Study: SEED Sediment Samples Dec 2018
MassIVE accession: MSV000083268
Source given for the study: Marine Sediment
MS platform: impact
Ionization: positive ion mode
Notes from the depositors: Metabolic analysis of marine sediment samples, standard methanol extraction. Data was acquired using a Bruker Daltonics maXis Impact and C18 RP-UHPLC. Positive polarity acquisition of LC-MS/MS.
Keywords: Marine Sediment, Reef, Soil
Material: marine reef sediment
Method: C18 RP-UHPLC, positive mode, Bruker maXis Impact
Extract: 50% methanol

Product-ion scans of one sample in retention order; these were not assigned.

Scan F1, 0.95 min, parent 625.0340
477.9904 42
540.0060 116
558.0162 40
622.0287 999
623.0314 185

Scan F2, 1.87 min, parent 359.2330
100.1107 39
202.1030 44
209.1648 64
237.1439 160
246.1489 999
249.1558 89
265.1230 174
283.1335 191
301.1431 120
311.1279 90

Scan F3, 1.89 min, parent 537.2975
249.1575 47
265.1233 180
283.1348 131
301.1421 145
311.1277 999
312.1317 154
329.1388 587
330.1381 67
491.2921 122
492.2939 68

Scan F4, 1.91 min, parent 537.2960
249.1564 53
265.1222 181
266.1248 41
283.1336 175
301.1446 188
311.1277 999
312.1307 168
329.1397 579
330.1418 101
491.2905 187

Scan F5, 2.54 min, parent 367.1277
145.0174 174
163.0247 227
189.0432 369
207.0537 491
233.0701 614
251.0796 282
277.0962 725
295.1056 139
321.1213 999
322.1275 148

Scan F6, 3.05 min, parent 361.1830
215.1433 24
361.1842 999

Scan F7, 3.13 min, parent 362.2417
362.2415 999

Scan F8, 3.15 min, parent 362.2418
362.2417 999

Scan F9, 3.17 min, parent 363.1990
362.2410 488
363.1991 999
363.2433 101

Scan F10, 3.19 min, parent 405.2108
133.0873 97
405.2099 999

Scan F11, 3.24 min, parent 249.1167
100.9912 374
139.0511 303
145.0170 999
161.0647 543
163.0283 678
189.0434 960
207.0537 837
227.1039 448
233.0697 854
249.1166 362

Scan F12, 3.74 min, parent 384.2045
89.0587 254
133.0859 156
134.0887 51
177.1093 97
196.0851 47
277.0971 57
384.2048 999

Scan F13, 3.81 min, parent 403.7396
89.0593 999
133.0849 582
152.0599 195
175.0965 195
177.1130 426
240.1092 270
251.0795 243
277.0954 234
381.1973 181

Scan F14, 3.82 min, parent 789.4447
787.4288 51
789.4463 999

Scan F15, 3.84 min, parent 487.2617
89.0600 103
133.0872 87
393.2065 57
437.2424 70
481.2623 66
484.2528 90
484.7570 90
487.2611 999

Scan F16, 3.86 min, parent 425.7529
89.0605 717
133.0853 999
144.0758 332
177.1124 614
196.0856 349
240.1136 335
277.1003 408
381.2003 320
403.2083 443
403.7110 312

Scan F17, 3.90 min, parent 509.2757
145.0863 66
177.1116 140
349.1800 74
393.2159 56
437.2344 71
450.2480 54
451.2475 53
506.2666 80
506.7635 53
509.2760 999

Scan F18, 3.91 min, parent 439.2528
80.0543 73
87.0450 143
89.0605 999
102.0685 125
133.0848 743
134.0885 99
177.1120 351
221.1359 85
437.2329 169

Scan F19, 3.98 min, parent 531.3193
89.0594 269
101.0589 42
133.0849 319
145.0870 46
177.1106 72
378.7137 34
494.2713 999
494.7722 791
495.2708 358
510.2359 34

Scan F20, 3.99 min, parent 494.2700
89.0600 39
133.0851 54
144.0772 16
166.0896 15
177.1128 37
221.1391 10
491.2633 34
491.7639 30
492.2624 11
494.2696 999

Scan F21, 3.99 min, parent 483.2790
73.0296 113
87.0450 86
89.0595 999
102.0668 111
124.0814 185
133.0853 967
134.0884 86
144.0774 172
177.1118 622
221.1380 111

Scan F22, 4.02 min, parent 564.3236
89.0604 999
133.0861 866
177.1102 389
393.2116 212
437.2331 572
481.2643 739
493.2624 207
523.2759 213
525.2867 474
537.2908 298

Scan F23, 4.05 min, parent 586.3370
89.0596 977
133.0854 999
134.0899 196
177.1131 268
349.1844 292
393.2094 348
437.2359 532
481.2620 442
525.2893 542
569.3128 329

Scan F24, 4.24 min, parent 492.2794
89.0603 494
133.0850 999
177.1118 406
277.0964 332
393.2097 412
405.2122 405
437.2386 551
449.2370 701
481.2628 698
482.2624 423

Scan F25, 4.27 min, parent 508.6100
89.0603 142
133.0858 111
177.1121 58
405.2103 44
437.2364 50
449.2348 57
481.2632 73
506.6042 243
506.9378 166
508.6100 999

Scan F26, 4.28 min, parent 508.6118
89.0594 465
133.0851 422
177.1109 213
437.2383 176
449.2329 167
481.2630 280
493.2587 130
506.6067 284
506.9389 141
508.6083 999

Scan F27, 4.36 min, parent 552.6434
89.0590 595
133.0859 509
144.0753 133
177.1117 244
221.1378 93
437.2292 140
525.2844 162
550.6322 137
550.9628 153
552.6353 999

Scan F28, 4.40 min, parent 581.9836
89.0589 63
133.0859 57
144.0746 39
177.1110 54
437.2358 43
481.2589 37
569.3113 63
579.9770 114
580.3133 186
581.9825 999

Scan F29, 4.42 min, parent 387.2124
83.0848 46
89.0592 999
90.0630 56
98.9833 195
101.0953 212
124.9987 190
145.1212 471
169.0253 46
187.0353 211
243.0973 243

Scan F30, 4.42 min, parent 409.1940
146.9806 179
185.1136 999
186.1172 88
191.0068 127
247.0689 180
265.0795 820
266.0829 77
291.0955 31
321.1423 111
409.1935 889

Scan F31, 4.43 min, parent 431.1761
89.0593 5
124.9363 151
142.9464 6
185.1132 42
287.0623 128
288.0639 13
425.1599 6
429.1502 6
431.1758 999

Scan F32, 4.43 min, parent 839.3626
431.1761 999
432.1793 187
433.1820 31
833.3456 34
839.3607 127

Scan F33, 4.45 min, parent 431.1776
124.9369 133
185.1145 44
287.0627 117
288.0660 14
425.1584 5
431.1774 999

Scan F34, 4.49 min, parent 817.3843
89.0600 65
131.0685 79
177.1136 59
305.1602 56
425.1579 64
431.1761 999
432.1827 141
775.4409 47

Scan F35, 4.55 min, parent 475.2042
124.9389 53
185.1139 15
229.1403 109
287.0608 54
331.0901 40
475.2040 999

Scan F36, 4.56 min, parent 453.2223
146.9836 95
185.1120 71
229.1398 999
230.1448 120
291.0978 160
309.1081 248
310.1086 65
395.1905 44
417.1710 112
453.2224 451

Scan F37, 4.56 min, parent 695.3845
177.1168 22
695.3809 999

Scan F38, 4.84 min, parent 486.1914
137.1324 609
149.0237 999
166.0517 299
171.0035 257
222.9948 184
302.1766 288
352.0103 202
370.0241 254
388.0323 420
486.1908 333

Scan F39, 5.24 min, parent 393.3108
95.0852 110
149.1303 64
249.2219 56
266.2493 999
267.2497 108
375.3012 453
376.3005 109
393.3125 540

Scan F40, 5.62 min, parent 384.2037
95.0864 68
137.1337 316
148.0390 375
149.0234 999
150.0215 73
154.1581 69
165.0634 61
166.0500 328
284.1673 367
285.1668 80

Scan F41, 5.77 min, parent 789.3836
199.1327 23
789.3821 999

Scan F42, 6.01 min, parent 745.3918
90.9724 19
745.3926 999

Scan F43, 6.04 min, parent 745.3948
745.3942 999

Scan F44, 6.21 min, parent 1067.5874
284.1732 70
302.1749 72
448.2147 79
449.2020 70
602.3651 211
748.4139 70
749.4109 96
766.4097 98
767.4272 63
1067.5881 999

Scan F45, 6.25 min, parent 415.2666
119.0856 63
357.1473 114
358.1509 45
415.2670 999

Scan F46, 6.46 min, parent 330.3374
88.0745 47
106.0879 66
312.3260 167
313.3366 43
330.3388 999

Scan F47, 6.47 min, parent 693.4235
133.0883 70
226.9531 66
307.2650 74
670.7313 47
690.0762 117
690.4083 89
690.5153 53
690.9109 46
691.0674 66
693.4214 999

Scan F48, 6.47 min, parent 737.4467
109.1020 25
133.0845 44
216.9229 24
307.2630 77
671.4120 38
690.4077 35
734.4256 38
734.7805 33
735.0878 33
737.4470 999

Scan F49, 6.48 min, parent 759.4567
89.0608 17
133.0841 29
175.1008 18
307.2639 81
308.2671 42
756.9571 18
759.4618 999

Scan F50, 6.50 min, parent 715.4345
89.0591 24
133.0849 37
177.1125 22
307.2651 108
308.2664 25
646.0564 13
690.0701 19
690.4114 26
712.4236 25
715.4341 999

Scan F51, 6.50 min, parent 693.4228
133.0855 24
307.2628 125
308.2657 27
646.0488 31
646.3843 24
690.0742 95
690.4084 180
690.7414 77
691.0781 47
693.4199 999

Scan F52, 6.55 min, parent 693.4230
133.0847 72
307.2640 184
646.3820 69
675.3966 43
675.7332 48
690.0746 202
690.4100 519
690.7429 247
691.0817 207
693.4216 999

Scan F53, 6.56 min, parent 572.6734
89.0605 47
133.0851 82
151.1087 34
306.2119 38
306.7151 36
307.2619 85
481.2615 62
569.3102 38
570.3254 40
572.6727 999

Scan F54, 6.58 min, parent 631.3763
89.0611 61
133.0846 55
220.9351 50
226.9541 58
307.2644 88
587.3385 76
588.0141 51
627.8820 57
629.6990 80
631.3730 999

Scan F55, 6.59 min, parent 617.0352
289.9489 82
393.9698 283
413.9783 177
415.9746 99
455.9926 139
475.9947 156
477.9868 302
540.0062 801
558.0137 217
617.0300 999

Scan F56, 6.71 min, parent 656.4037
89.0607 7
102.0672 7
133.0853 15
177.1149 5
307.2625 72
308.2671 22
590.3621 10
599.3528 7
653.3978 8
656.4031 999

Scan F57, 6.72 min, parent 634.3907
89.0597 10
133.0854 12
166.0888 6
307.2643 56
308.2660 12
568.3478 11
568.8550 6
577.8383 6
631.3828 9
634.3899 999

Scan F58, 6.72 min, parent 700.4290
133.0852 19
226.9564 40
288.9250 23
307.2647 43
343.2195 59
634.3852 123
634.8962 69
635.3958 42
697.4197 19
700.4294 999

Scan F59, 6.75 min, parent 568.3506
89.0589 11
109.0994 9
133.0843 12
135.1174 11
307.2635 59
308.2679 16
309.2750 10
502.3138 15
566.3378 10
568.3495 999

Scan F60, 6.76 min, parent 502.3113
89.0614 39
95.0860 26
109.1024 32
307.2613 101
377.2020 25
499.3494 98
502.3098 999

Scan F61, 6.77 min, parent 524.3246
81.0714 44
133.0856 34
135.1158 22
284.1938 31
307.2628 130
308.2653 49
409.2898 22
524.3227 999

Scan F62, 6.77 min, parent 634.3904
89.0599 18
133.0875 12
177.1110 9
307.2628 66
308.2662 15
568.3473 15
630.4264 11
631.4293 142
632.4344 26
634.3897 999

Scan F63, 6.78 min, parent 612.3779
81.0701 8
95.0871 8
133.0849 16
177.1100 9
245.2276 10
307.2616 46
308.2700 11
546.3439 9
546.8389 7
612.3766 999

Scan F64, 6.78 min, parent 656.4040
89.0600 17
133.0877 34
144.0790 12
151.1488 13
177.1132 14
307.2624 73
308.2679 28
590.3617 48
590.8679 41
656.4022 999

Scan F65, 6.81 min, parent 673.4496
200.9517 13
673.4482 999

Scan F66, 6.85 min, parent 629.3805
133.0856 11
227.2010 104
228.2064 13
529.2878 9
563.3409 8
626.3720 7
629.3821 999

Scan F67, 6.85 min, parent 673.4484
64.9779 8
200.9538 9
227.1990 29
262.9244 9
607.3701 16
607.8625 41
608.3733 13
615.3413 14
671.4216 13
673.4490 999

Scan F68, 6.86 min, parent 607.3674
89.0602 13
133.0883 9
200.9527 19
227.2022 114
307.2653 27
333.1959 10
541.3280 47
541.8264 24
542.3282 12
607.3665 999

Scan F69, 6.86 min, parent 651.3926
227.2007 192
228.2049 88
307.2639 87
308.2719 40
585.3576 272
585.8575 266
649.4452 40
651.3934 999

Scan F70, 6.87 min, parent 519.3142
133.0858 7
227.2003 163
228.2039 25
519.3140 999

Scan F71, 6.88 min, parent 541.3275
89.0602 6
227.2006 108
228.2034 11
333.1882 6
475.2889 34
475.7891 20
476.2913 5
541.3270 999

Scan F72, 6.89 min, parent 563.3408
227.1989 97
453.2754 120
453.7749 42
475.2920 28
475.7874 47
497.3013 154
497.7972 63
498.3026 20
561.3999 29
563.3405 999

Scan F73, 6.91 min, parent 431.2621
89.0606 55
133.0847 51
174.0731 41
196.0849 62
227.2009 999
228.2047 191
233.0680 36
428.2524 61
428.7547 69
431.2611 928

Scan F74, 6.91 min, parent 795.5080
227.2010 5
795.5081 999

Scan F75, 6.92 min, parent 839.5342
227.2011 7
707.4552 14
839.5342 999

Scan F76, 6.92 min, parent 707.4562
707.4566 999
707.8120 13
707.9047 7

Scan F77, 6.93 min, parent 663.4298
663.4306 999
663.7741 14
663.8646 8

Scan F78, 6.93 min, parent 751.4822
751.4825 999

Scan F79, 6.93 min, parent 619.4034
419.2262 6
619.4044 999

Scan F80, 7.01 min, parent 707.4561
705.4362 15
707.4564 999

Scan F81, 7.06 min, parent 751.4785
200.9475 37
751.4812 999

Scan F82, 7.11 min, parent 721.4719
200.9527 39
216.9229 24
719.4285 23
721.4692 999

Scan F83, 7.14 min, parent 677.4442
90.9787 20
158.9614 24
200.9550 35
307.2632 39
677.4481 999

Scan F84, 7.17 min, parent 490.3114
90.9757 44
158.9651 55
216.9242 95
487.3198 162
488.3293 102
490.3125 999

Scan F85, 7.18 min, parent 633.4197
158.9635 117
200.9505 75
216.9223 55
226.9530 56
631.3823 62
633.4203 999

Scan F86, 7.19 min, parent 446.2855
128.9518 82
443.2985 218
443.3306 243
444.3005 65
444.3423 86
446.2844 999

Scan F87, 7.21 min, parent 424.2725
220.9363 199
424.2711 999

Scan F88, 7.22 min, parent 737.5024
158.9634 9
200.9492 6
304.2336 5
307.2595 8
694.4156 10
737.5024 999

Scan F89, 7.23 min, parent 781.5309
158.9590 19
200.9508 21
276.2303 192
738.1041 46
738.4382 24
778.4960 26
781.5263 999

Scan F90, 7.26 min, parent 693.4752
216.9244 34
222.8861 21
226.9495 54
437.1915 27
656.9119 21
691.8975 23
693.4750 999

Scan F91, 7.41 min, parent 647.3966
307.2649 75
581.3304 47
625.3643 94
625.6991 173
626.0452 79
627.3852 46
644.0034 68
645.4219 178
647.4005 999

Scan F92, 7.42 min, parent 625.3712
477.9908 41
540.0067 130
558.0219 35
622.0295 999
623.0323 273
625.3708 44

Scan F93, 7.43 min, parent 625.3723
393.9696 44
455.9890 33
477.9886 51
540.0066 123
558.0143 53
622.0289 999
623.0306 265
625.3702 82

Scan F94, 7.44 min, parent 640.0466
307.2657 51
596.0144 64
596.3509 115
597.0201 35
602.8732 46
640.0434 999

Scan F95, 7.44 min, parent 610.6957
128.9523 39
200.9522 184
566.6728 35
567.0031 42
580.3479 52
607.3924 104
607.8848 49
608.3899 39
610.6935 999

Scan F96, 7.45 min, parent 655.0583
128.9517 65
133.0815 75
158.9626 72
227.2031 65
566.6671 65
610.6932 387
611.0286 239
611.7022 95
653.4022 74
655.0537 999

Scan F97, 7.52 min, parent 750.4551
133.0853 21
216.9267 7
226.9519 15
307.2649 45
308.2702 14
684.9150 8
685.4240 7
747.4540 7
747.4923 9
750.4545 999

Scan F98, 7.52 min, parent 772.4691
133.0853 22
158.9644 8
177.1141 13
200.9521 9
226.9507 32
307.2642 53
706.4291 36
706.9350 34
707.4374 14
772.4677 999

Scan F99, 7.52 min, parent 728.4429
128.9519 9
133.0865 22
147.1185 8
262.9231 8
307.2627 65
308.2705 15
662.3967 14
709.4337 8
725.9878 9
728.4413 999

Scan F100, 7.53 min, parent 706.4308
133.0863 21
158.9670 15
226.9514 34
307.2605 53
308.2649 11
644.0000 24
706.4280 999

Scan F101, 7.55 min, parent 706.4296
109.1005 11
158.9631 24
177.1110 12
200.9540 11
226.9527 27
307.2638 49
640.3889 9
644.0099 25
680.4081 11
706.4288 999

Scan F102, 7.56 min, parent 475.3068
64.9778 20
200.9511 30
475.3064 999

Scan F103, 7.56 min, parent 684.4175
99.0452 13
200.9508 20
216.9223 24
226.9520 16
255.2321 15
307.2641 50
507.2696 39
508.2769 14
665.7237 13
684.4161 999

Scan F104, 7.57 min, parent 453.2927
453.2916 999

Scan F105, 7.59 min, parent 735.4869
128.9518 31
200.9508 27
216.9202 23
226.9524 61
305.2485 37
307.2613 35
706.4216 43
706.9351 22
707.4349 25
735.4877 999

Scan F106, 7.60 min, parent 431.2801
90.9766 111
158.9650 60
226.9493 53
311.2947 68
373.2383 59
375.1985 51
429.2696 47
431.2804 999

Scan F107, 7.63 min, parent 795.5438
794.4810 24
794.9828 16
795.5441 999

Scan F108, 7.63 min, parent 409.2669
80.9503 395
409.2630 999

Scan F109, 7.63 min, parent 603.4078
128.9530 27
158.9639 19
200.9543 35
226.9565 26
283.2655 20
505.3568 22
600.4178 66
600.6925 24
601.4045 27
603.4083 999

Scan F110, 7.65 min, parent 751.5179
750.4558 12
750.9556 9
751.5179 999

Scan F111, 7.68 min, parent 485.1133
80.9506 38
485.1108 999

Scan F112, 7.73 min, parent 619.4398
351.9589 7
393.9723 17
413.9791 9
415.9719 8
455.9873 14
475.9948 15
477.9923 24
540.0067 67
558.0157 22
619.4398 999

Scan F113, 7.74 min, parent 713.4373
200.9524 27
226.9512 22
264.9257 27
283.2615 24
307.2624 24
711.4542 49
713.4397 999

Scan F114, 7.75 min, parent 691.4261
128.9536 21
158.9652 30
216.9233 33
226.9492 59
307.2611 31
308.2711 19
352.9017 21
437.1949 20
620.4372 36
691.4240 999

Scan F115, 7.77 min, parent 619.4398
331.9537 50
393.9698 84
413.9772 49
415.9723 62
455.9879 66
475.9928 96
477.9894 139
540.0063 358
558.0154 96
619.4389 999

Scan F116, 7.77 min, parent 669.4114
177.1095 15
190.9233 11
200.9531 44
216.9230 20
226.9518 16
307.2626 15
330.9154 10
669.4122 999

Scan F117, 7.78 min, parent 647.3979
200.9536 7
307.2651 13
626.0367 10
626.3643 7
647.3973 999

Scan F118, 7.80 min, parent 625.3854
475.9927 31
477.9882 52
540.0068 125
558.0193 34
622.0286 999
623.0322 244
625.3854 531
